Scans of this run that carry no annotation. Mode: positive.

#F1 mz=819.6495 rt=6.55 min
strong (>30%): 184.0731 761.5864
medium (5-30%): 185.0762 760.5757
weak (<5%): 811.6002

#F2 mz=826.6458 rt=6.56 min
strong (>30%): 768.5870 826.6354
medium (5-30%): 184.0722
weak (<5%): 641.5455 766.5812

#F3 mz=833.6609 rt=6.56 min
strong (>30%): 184.0726 650.5166 760.5835 774.5084
medium (5-30%): 628.5406 649.5069 746.5846
weak (<5%): 146.9807 745.5866 773.5014

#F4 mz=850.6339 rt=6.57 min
strong (>30%): 763.5908 792.5884 850.6258
medium (5-30%): 184.0715 185.0769 762.5875 782.5679
weak (<5%): 723.4908 761.5959 791.4678

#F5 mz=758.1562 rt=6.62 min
strong (>30%): 184.0732
weak (<5%): 125.0003 185.0756 739.6045

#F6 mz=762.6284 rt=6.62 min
strong (>30%): 184.0730 185.0759 186.0779
medium (5-30%): 125.0005 760.1564
weak (<5%): 86.0983

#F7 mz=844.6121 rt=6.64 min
strong (>30%): 786.5979 844.6207
medium (5-30%): 184.0729 761.5836 835.6031 836.6055
weak (<5%): 757.6127 760.5792 834.5984 837.6151

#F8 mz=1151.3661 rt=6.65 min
strong (>30%): 760.5800 782.5593 1151.3635
medium (5-30%): 184.0736 761.5712 761.5931 779.5770 808.5536 1133.8071
weak (<5%): 770.5581

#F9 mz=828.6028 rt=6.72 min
strong (>30%): 828.6097
medium (5-30%): 184.0732 770.6028 810.5943 811.6018
weak (<5%): 643.5593 769.5095 772.5818 810.6847 812.6128

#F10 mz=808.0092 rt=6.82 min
strong (>30%): 184.0731 786.5956 787.5999
medium (5-30%): 788.6048
weak (<5%): 185.0756 625.5114 720.5857 749.5076

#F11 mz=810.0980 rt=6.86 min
strong (>30%): 184.0733
medium (5-30%): 626.5172 750.5106
weak (<5%): 125.0004 786.5942 787.5999 791.6412 808.5795

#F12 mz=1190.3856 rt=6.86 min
strong (>30%): 1190.3705
medium (5-30%): 774.5961 786.6006 787.5748 787.6161 796.5963 797.5840 808.5764 808.6078 816.5891

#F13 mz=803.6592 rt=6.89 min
strong (>30%): 745.5905 803.6497
medium (5-30%): 184.0730 413.2658 744.5932
weak (<5%): 185.0755

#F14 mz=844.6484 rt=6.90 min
strong (>30%): 786.5959
medium (5-30%): 184.0728

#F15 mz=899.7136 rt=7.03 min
strong (>30%): 812.6149
medium (5-30%): 184.0738
weak (<5%): 219.1746 317.2841 817.5842

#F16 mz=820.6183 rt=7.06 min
strong (>30%): 762.5994 820.6223
medium (5-30%): 184.0738

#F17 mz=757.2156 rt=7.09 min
strong (>30%): 184.0719 185.0709 616.5783
medium (5-30%): 614.5461 614.5665 616.5877

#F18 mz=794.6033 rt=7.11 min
strong (>30%): 794.5980
medium (5-30%): 184.0730 653.5491 735.5262
weak (<5%): 611.5403

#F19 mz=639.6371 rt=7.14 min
strong (>30%): 88.1135 639.6354
medium (5-30%): 534.5217 552.5294 622.3149
weak (<5%): 264.2680 510.1892 565.2459 566.2355 622.4117

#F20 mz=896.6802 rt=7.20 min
strong (>30%): 838.6303
medium (5-30%): 184.0723
weak (<5%): 753.5574

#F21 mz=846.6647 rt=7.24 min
strong (>30%): 788.6130
medium (5-30%): 184.0732
weak (<5%): 661.6022

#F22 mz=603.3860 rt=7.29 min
strong (>30%): 88.1125 585.5875
medium (5-30%): 89.1169 279.1232
weak (<5%): 213.1223 223.0598 603.3795

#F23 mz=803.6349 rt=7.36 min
strong (>30%): 803.6428
medium (5-30%): 184.0731 413.2651
weak (<5%): 185.0750 186.0771 301.1428 773.6550 795.6412 796.6378 799.6802

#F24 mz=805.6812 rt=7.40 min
strong (>30%): 805.6699
medium (5-30%): 184.0728
weak (<5%): 388.2909 413.2630 414.2676 415.2713 622.6051 664.5752 746.6075 747.6061

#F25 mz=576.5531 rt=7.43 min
strong (>30%): 576.5514
medium (5-30%): 195.1223
weak (<5%): 89.0616 133.0861 151.0974 177.1100 264.2729 363.3180 377.3187 559.3776

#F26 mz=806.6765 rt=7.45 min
strong (>30%): 748.6195
medium (5-30%): 184.0733 747.6035
weak (<5%): 665.5765

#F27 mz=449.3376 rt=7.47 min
strong (>30%): 59.0634 449.3372
medium (5-30%): 419.3111
weak (<5%): 410.3080

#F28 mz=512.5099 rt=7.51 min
strong (>30%): 256.2651 283.2664 327.1979 495.4862
medium (5-30%): 89.0599 133.0869 177.1127 327.2175 445.4530 495.3907

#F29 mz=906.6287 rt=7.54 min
strong (>30%): 821.6506 848.6527 906.6332
medium (5-30%): 184.0739 762.5824
weak (<5%): 638.5828 824.5697 824.6635 846.5065 848.5713

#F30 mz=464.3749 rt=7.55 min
strong (>30%): 74.0983 464.3795
medium (5-30%): 88.1147 149.0293 363.2087 404.8097 413.8189 417.3055 447.1093
weak (<5%): 59.0675

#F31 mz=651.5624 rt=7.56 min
strong (>30%): 651.5652
medium (5-30%): 59.0625 261.1104 459.3141
weak (<5%): 260.1048 347.1691 413.2781 534.5154 616.6116 633.5988

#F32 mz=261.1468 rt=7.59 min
strong (>30%): 98.9746 99.9767 140.0036 141.0063 158.9978 159.0344 160.0349 201.0232 201.0678
medium (5-30%): 201.1207

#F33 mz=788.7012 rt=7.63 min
strong (>30%): 184.0732 185.0763
medium (5-30%): 770.6606 786.1550
weak (<5%): 125.0000

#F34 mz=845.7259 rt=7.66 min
strong (>30%): 787.6673
medium (5-30%): 184.0730 845.7174

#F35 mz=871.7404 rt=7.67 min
strong (>30%): 813.6827
medium (5-30%): 184.0732 871.7375

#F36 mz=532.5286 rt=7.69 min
strong (>30%): 151.0962 329.2142 515.4123 532.5296
medium (5-30%): 89.0606 143.0161 333.3001
weak (<5%): 115.0211 133.0861 515.3608

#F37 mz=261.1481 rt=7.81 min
strong (>30%): 98.9775 140.0027 141.0067 159.0328 160.0424 201.0611
medium (5-30%): 88.1134 159.9975 160.0031 201.0253

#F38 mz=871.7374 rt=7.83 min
strong (>30%): 813.6838
medium (5-30%): 184.0728 766.6479 811.6628
weak (<5%): 604.5977 784.6683 813.6177

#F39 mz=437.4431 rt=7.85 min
strong (>30%): 88.1135 149.0235 392.2870 437.4433
medium (5-30%): 150.0260 167.0307 294.1587 350.3412 391.2864 420.3214

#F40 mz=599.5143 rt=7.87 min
strong (>30%): 599.5139
medium (5-30%): 59.0631
weak (<5%): 133.0651 209.0822 209.1268 413.2707 564.5125 582.3448 582.4504 582.5173

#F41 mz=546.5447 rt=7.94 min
strong (>30%): 151.0956 546.5438
medium (5-30%): 347.3134
weak (<5%): 89.0643 333.2925 333.3083 413.2721 528.5061 529.3868 529.5109

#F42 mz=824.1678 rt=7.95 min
strong (>30%): 640.6011 764.5930
medium (5-30%): 641.6013 683.5983 765.5936 824.1656
weak (<5%): 146.9836 184.0751

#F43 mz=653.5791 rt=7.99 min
strong (>30%): 653.5720
medium (5-30%): 59.0637 88.1134 236.2359 355.2812 356.2844 379.2913 380.2863 576.5026 576.5723

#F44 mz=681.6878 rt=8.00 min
strong (>30%): 664.4569 681.6863
medium (5-30%): 88.1128 496.2681 552.3315 576.5735 594.5812 608.3965
weak (<5%): 59.0642 495.2715

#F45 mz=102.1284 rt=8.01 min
strong (>30%): 60.0476 60.0843 102.1294
weak (<5%): 53.0080 57.0717 58.0681 59.9002 74.0985 84.0843

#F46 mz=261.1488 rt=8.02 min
strong (>30%): 98.9756 160.0395
medium (5-30%): 88.1134 140.0011 141.0016 141.0067 158.9951 159.0350 201.0640 220.1135

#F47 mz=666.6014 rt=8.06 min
strong (>30%): 666.5995
medium (5-30%): 88.1131 369.3509 579.6076 603.5894 631.5487 648.6237
weak (<5%): 621.5895 631.5179 649.5640

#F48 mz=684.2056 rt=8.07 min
strong (>30%): 684.1979
medium (5-30%): 221.0858 341.0206 355.0706 429.0858
weak (<5%): 147.0607 266.9927 281.0492 400.9783 430.3298

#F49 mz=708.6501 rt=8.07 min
strong (>30%): 88.1129
medium (5-30%): 89.1143 593.5433 602.5729 603.5842 621.5980 651.2176 663.4469 667.2281 690.5170

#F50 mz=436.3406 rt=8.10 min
strong (>30%): 149.0225 391.2829 436.3471
medium (5-30%): 88.1142 167.0356 279.1609 349.2188 419.2978
weak (<5%): 353.1967

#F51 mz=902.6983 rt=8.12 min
strong (>30%): 815.6993 902.6971
medium (5-30%): 184.0728 843.6159
weak (<5%): 844.6844

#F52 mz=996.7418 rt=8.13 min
strong (>30%): 996.7329
medium (5-30%): 671.4823 936.6512 979.7189
weak (<5%): 304.0201 655.4923 837.6848 838.6777 877.6074 961.7188

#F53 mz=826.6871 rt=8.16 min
strong (>30%): 815.6980
medium (5-30%): 184.0736 654.6192 778.6113
weak (<5%): 816.7084

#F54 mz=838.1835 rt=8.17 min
strong (>30%): 654.6155 778.6077 779.6112 838.1844
medium (5-30%): 655.6194

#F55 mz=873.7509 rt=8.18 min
strong (>30%): 815.6996
medium (5-30%): 184.0738 873.7515

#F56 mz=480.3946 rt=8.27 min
strong (>30%): 88.1128 89.1159 480.3956
weak (<5%): 90.1171

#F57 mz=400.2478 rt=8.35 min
strong (>30%): 88.1136 400.2510
medium (5-30%): 271.1581 311.2997 383.2787
weak (<5%): 88.0787 121.0601 199.0759 383.2213

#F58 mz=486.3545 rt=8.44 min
strong (>30%): 88.1118 399.2605
medium (5-30%): 469.4265

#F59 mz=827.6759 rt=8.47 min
strong (>30%): 809.7068 827.6800
medium (5-30%): 278.2839 351.1356 629.6484 645.4656 647.6425 647.6646 767.5900 768.5904

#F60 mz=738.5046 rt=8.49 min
strong (>30%): 738.5061
medium (5-30%): 165.0913 310.1412
weak (<5%): 369.3508 429.3736

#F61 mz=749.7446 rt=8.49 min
strong (>30%): 749.7463
medium (5-30%): 102.1291 630.6149 631.6174 632.6330
weak (<5%): 88.1141 614.6262 650.6319 650.6466 732.6524

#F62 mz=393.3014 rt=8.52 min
strong (>30%): 149.0231 150.0267 151.0280
medium (5-30%): 167.0343 168.0362 169.0399 280.1633 281.1598
weak (<5%): 57.0750 262.1468

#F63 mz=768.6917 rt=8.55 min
strong (>30%): 88.1119 184.0715 282.2771 389.3063 627.5334
medium (5-30%): 310.3076 495.3982 579.5364 670.6049 686.6027

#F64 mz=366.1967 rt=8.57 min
strong (>30%): 88.1132 279.0927
medium (5-30%): 201.0416
weak (<5%): 195.1197 201.0589 223.1083 265.1488 282.1819 324.1857 331.2415

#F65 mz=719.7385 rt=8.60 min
strong (>30%): 719.7372
medium (5-30%): 88.1137 632.6385
weak (<5%): 283.2782 339.2863 340.2913 370.3569 604.5479 614.6394 702.5406

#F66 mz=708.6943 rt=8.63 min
strong (>30%): 708.6981
medium (5-30%): 59.0621 88.1133
weak (<5%): 385.3422 386.3499 387.3542 593.5295 593.5734 667.2373 706.4451

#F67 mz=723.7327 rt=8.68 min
strong (>30%): 723.7330
medium (5-30%): 88.1133 369.3531 370.3547 618.6163 636.6288
weak (<5%): 250.2515 264.2675 600.6100 624.6315

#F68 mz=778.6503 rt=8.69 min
strong (>30%): 743.6194 778.6573
medium (5-30%): 221.0489 461.2933 473.3285 725.6077 761.6296
weak (<5%): 237.0448 489.3222 491.3391

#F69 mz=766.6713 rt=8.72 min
strong (>30%): 766.6682
medium (5-30%): 88.1132
weak (<5%): 308.2942 361.2726 581.5320 764.2162

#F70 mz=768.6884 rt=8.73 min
strong (>30%): 768.6807
medium (5-30%): 88.1128
weak (<5%): 89.1163 184.0721 310.3094 361.2759 467.3755 495.4010 627.5312

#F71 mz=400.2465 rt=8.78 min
strong (>30%): 88.1134 400.2485
medium (5-30%): 271.1528 383.2832
weak (<5%): 311.2950 339.9738

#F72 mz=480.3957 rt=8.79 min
strong (>30%): 88.1133 89.1162 480.3970
weak (<5%): 90.1190

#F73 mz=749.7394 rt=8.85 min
strong (>30%): 632.6299 749.7477
medium (5-30%): 264.2677 614.6208 650.6424
weak (<5%): 282.2779 433.3515

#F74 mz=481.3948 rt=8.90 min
strong (>30%): 88.1135 89.1161 481.3987
medium (5-30%): 90.1181 413.2632 421.2262 464.4461
weak (<5%): 102.1285 301.1385 464.4141

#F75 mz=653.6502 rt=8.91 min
strong (>30%): 635.6403 653.6534
medium (5-30%): 264.2641 265.2733 266.2743 617.6261 633.6381
weak (<5%): 267.2779 282.2823 283.2804

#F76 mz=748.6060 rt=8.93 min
strong (>30%): 748.6138
medium (5-30%): 432.3519 649.4678
weak (<5%): 88.1121 369.3428 369.3604 432.3662 661.6779 730.5753 730.6129

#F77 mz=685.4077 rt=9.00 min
strong (>30%): 468.4094 685.4158
medium (5-30%): 317.2086 341.0067 439.3815 440.3845 467.3969 467.4168
weak (<5%): 342.0201 674.6296

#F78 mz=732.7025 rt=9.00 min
strong (>30%): 732.7014
medium (5-30%): 88.1119 674.6340 715.5833
weak (<5%): 184.0723 193.0146 445.2965 547.3396 646.6608 664.6562

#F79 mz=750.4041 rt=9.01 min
strong (>30%): 709.3798
medium (5-30%): 750.4078
weak (<5%): 88.1124 432.3517

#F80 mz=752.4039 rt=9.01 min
strong (>30%): 711.3785
medium (5-30%): 88.1124 635.6504 653.6663 752.4110
weak (<5%): 647.6315 647.6530 652.6657 710.3986

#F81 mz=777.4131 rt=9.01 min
strong (>30%): 709.3736 777.4177
medium (5-30%): 616.1697 676.6516
weak (<5%): 223.0799 297.0968 298.0992 371.1093 678.6663 717.4614

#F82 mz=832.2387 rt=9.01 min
strong (>30%): 832.2399
medium (5-30%): 281.0500 355.0677
weak (<5%): 221.0874 341.0147 415.0364 429.0877 577.1251 772.5615 772.6109

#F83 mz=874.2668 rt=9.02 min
strong (>30%): 874.2717
medium (5-30%): 184.0718 786.6024 787.6026
weak (<5%): 59.0620 674.6351 689.6583 787.5656 839.5347 857.5856

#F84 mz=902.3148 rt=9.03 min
strong (>30%): 575.5039 771.6100 902.3151
medium (5-30%): 88.1143 605.4767 674.6259 674.6574 840.5635 842.5679 867.7169

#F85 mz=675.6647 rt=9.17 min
strong (>30%): 360.3514 640.6259
medium (5-30%): 675.6632
weak (<5%): 658.6378

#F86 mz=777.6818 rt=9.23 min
strong (>30%): 59.0617 640.6296 641.6177 641.6446 660.6682
medium (5-30%): 642.6494 676.6627 676.6798 681.6162 717.5669

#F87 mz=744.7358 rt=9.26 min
strong (>30%): 88.1130 603.5305
medium (5-30%): 184.0737 603.5152 605.5435 629.5369 645.5676 684.4534 709.5145 727.5987

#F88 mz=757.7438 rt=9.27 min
strong (>30%): 757.7408
medium (5-30%): 100.1131 697.5869
weak (<5%): 83.0868 184.0675 282.2853 337.2396 338.2472 361.2791 389.2629

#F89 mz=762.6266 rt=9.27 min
strong (>30%): 463.3782 465.3944 601.5192 680.6201
medium (5-30%): 467.4110 491.4121 517.4264 545.4557 573.4852 745.6331

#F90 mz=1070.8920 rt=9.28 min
strong (>30%): 413.2662 680.6187 1070.8794
weak (<5%): 414.2696 663.4383 680.4762 985.7410 1010.7842

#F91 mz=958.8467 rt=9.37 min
strong (>30%): 958.8388
medium (5-30%): 88.1130 647.5038 941.7234
weak (<5%): 605.5470 613.4816 623.5083 649.5129 649.5343 821.4678

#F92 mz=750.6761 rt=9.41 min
strong (>30%): 750.6732
medium (5-30%): 88.1133
weak (<5%): 732.7192 748.2769

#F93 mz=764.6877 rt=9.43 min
strong (>30%): 764.6860
medium (5-30%): 102.1289 579.5350
weak (<5%): 88.1137 521.4476 578.5097 617.1847 663.4553 729.6080 729.7771

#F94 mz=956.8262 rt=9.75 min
strong (>30%): 956.8190
medium (5-30%): 88.1132 874.6964
weak (<5%): 184.0728 871.6774 898.6988 939.7482

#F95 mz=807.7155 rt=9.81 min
strong (>30%): 807.7106
medium (5-30%): 495.4359 519.4410 575.4951 772.6470
weak (<5%): 59.0625 184.0724 493.4272 547.4539 549.4868

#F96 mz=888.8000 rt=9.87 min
strong (>30%): 888.7941
medium (5-30%): 88.1138 575.5034 577.5164 601.5176 603.5344
weak (<5%): 573.4883 589.4801 871.7292 885.9551

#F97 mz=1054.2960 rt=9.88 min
strong (>30%): 1054.2930
medium (5-30%): 355.0700
weak (<5%): 184.0719 221.0852 281.0528 415.0302 429.0840 503.1034 577.1274 1037.2324

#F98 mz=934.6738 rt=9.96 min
strong (>30%): 849.6885 876.7095 934.6690
weak (<5%): 588.5109 589.5037 827.6662 852.7055 899.7433 916.8395 917.7592

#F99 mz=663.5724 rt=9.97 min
strong (>30%): 369.3498 663.5799
medium (5-30%): 102.1280 439.2064 495.2594 551.3257 562.4166 576.4316 607.3864
weak (<5%): 88.1109

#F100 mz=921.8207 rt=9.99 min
strong (>30%): 599.5024 600.5056 601.5178 602.5208 624.5048 626.5213 904.7432
medium (5-30%): 574.4896 622.4902 623.5021

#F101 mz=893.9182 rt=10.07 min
strong (>30%): 88.1139 825.6984 828.6639 858.7074
medium (5-30%): 89.1159 576.3786 579.5320 816.6276 876.7091 876.7412

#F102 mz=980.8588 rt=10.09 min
strong (>30%): 980.8591
medium (5-30%): 102.1287 963.7288
weak (<5%): 100.1125 291.2339 655.4923 851.6982 945.7973

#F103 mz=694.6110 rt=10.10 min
strong (>30%): 579.5342
medium (5-30%): 694.6104
weak (<5%): 677.5885

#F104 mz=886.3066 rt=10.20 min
strong (>30%): 581.8337 867.8368 886.3013
medium (5-30%): 264.2677 563.5056 564.5037 565.5101 600.5034 613.8920
weak (<5%): 582.8304

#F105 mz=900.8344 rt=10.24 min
strong (>30%): 599.5020 600.5071 601.5120 602.5222 603.5260 604.5384 605.5416 883.7661
medium (5-30%): 627.5257 865.7554

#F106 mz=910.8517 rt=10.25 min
strong (>30%): 589.5190 892.8494 893.7612
medium (5-30%): 287.2372 563.5037 611.5057 612.6077 613.5182 623.5023 625.5187

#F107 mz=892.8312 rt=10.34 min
strong (>30%): 892.8228
medium (5-30%): 88.1134 827.6606 857.7098
weak (<5%): 323.0957 575.3809 576.5074 577.5097 579.5294 875.7094

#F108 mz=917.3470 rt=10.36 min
strong (>30%): 612.8840 613.8906 917.3439
medium (5-30%): 611.8796 614.8959
weak (<5%): 914.4145

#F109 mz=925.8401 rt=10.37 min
strong (>30%): 603.5344 604.5374 626.5222 908.7778
medium (5-30%): 287.2374 623.5027 624.5059 625.5195 627.5347 628.5382

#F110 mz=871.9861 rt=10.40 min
strong (>30%): 264.2665 572.5816 573.4823 574.4955 576.4984 576.5202 854.7227 854.8621
medium (5-30%): 337.2826 600.5015

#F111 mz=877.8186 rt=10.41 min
strong (>30%): 576.5063 577.5109 578.5180 579.5253 580.5284 602.5209 603.5248 604.5287
medium (5-30%): 575.5011 860.7706

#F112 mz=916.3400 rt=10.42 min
strong (>30%): 611.8782 612.8853 916.3380
medium (5-30%): 610.8727 613.8911
weak (<5%): 614.8964

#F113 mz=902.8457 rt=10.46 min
strong (>30%): 600.5080 601.5134 602.5226 603.5278 604.5383 605.5419 885.7819
medium (5-30%): 578.5234 579.5257 629.5411

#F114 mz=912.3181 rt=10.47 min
strong (>30%): 912.3158
medium (5-30%): 591.5315 607.8602 608.8567 609.8685 610.8691 611.8773 906.7603
weak (<5%): 599.5070 612.8882

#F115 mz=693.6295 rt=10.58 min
strong (>30%): 370.3549 371.3574 372.3607 693.6258
medium (5-30%): 369.3514
weak (<5%): 147.1152 161.1325 244.2112 676.6018

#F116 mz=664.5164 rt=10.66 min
strong (>30%): 369.3517
medium (5-30%): 367.3294 496.2642 563.3987 577.4085 608.3813 629.5263 629.5537 647.4386 647.5632

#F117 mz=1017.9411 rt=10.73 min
strong (>30%): 369.3526 1017.9341
weak (<5%): 102.1262 883.7473 883.7728 933.7740 935.7998 957.7042 959.7902 959.8254

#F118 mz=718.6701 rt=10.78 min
strong (>30%): 369.3514 397.3826
weak (<5%): 135.1175 147.1162 161.1325 243.2110 287.2743

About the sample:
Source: Homo sapiens
Method: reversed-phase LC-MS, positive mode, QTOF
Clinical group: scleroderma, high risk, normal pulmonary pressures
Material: plasma
Treatment: peak exercise
Data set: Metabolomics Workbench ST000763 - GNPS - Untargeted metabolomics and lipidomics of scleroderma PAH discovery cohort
